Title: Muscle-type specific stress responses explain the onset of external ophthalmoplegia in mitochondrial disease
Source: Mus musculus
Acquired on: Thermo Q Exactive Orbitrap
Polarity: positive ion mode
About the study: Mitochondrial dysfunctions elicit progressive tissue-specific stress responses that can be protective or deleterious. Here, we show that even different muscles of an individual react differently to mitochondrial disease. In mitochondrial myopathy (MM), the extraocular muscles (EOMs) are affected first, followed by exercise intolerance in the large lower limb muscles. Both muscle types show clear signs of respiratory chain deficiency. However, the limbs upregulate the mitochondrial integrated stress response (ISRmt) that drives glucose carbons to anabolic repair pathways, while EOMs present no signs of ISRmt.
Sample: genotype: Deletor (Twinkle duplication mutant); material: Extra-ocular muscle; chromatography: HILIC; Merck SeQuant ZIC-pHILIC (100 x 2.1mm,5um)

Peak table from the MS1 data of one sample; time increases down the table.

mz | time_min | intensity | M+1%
68.050 | 9.23 | 1.2e5 | -
158.097 | 9.23 | 1.0e5 | -
220.093 | 9.23 | 9.6e4 | -
231.170 | 9.25 | 5.0e5 | -
177.098 | 9.25 | 4.1e5 | -
60.058 | 9.25 | 2.7e5 | -
59.063 | 9.25 | 2.6e5 | -
89.071 | 9.25 | 1.4e5 | -
99.055 | 9.25 | 1.0e5 | -
194.048 | 9.27 | 1.3e5 | -
237.054 | 9.27 | 9.8e4 | -
208.064 | 9.27 | 8.8e4 | -
60.064 | 9.29 | 6.7e5 | -
176.139 | 9.29 | 3.8e5 | -
59.062 | 9.29 | 2.5e5 | -
254.080 | 9.29 | 1.9e5 | -
71.062 | 9.29 | 1.1e5 | -
244.191 | 9.29 | 9.0e4 | -
267.137 | 9.31 | 1.6e6 | 11
192.175 | 9.31 | 1.1e5 | -
198.089 | 9.33 | 1.8e6 | 5
196.061 | 9.33 | 2.0e5 | -
145.097 | 9.33 | 1.4e5 | -
115.123 | 9.33 | 8.7e4 | -
327.158 | 9.35 | 2.0e6 | 14
189.123 | 9.35 | 1.5e6 | 12
116.076 | 9.35 | 1.1e6 | -
116.077 | 9.35 | 6.8e5 | -
309.148 | 9.35 | 2.3e5 | -
400.146 | 9.35 | 2.3e5 | -
354.202 | 9.35 | 2.0e5 | -
204.123 | 9.37 | 7.4e5 | -
268.104 | 9.37 | 2.4e5 | -
274.201 | 9.37 | 2.0e5 | -
104.107 | 9.37 | 1.8e5 | -
212.084 | 9.37 | 1.6e5 | -
138.055 | 9.37 | 1.4e5 | -
136.076 | 9.39 | 1.9e6 | -
116.103 | 9.39 | 5.9e5 | -
60.064 | 9.39 | 5.3e5 | -
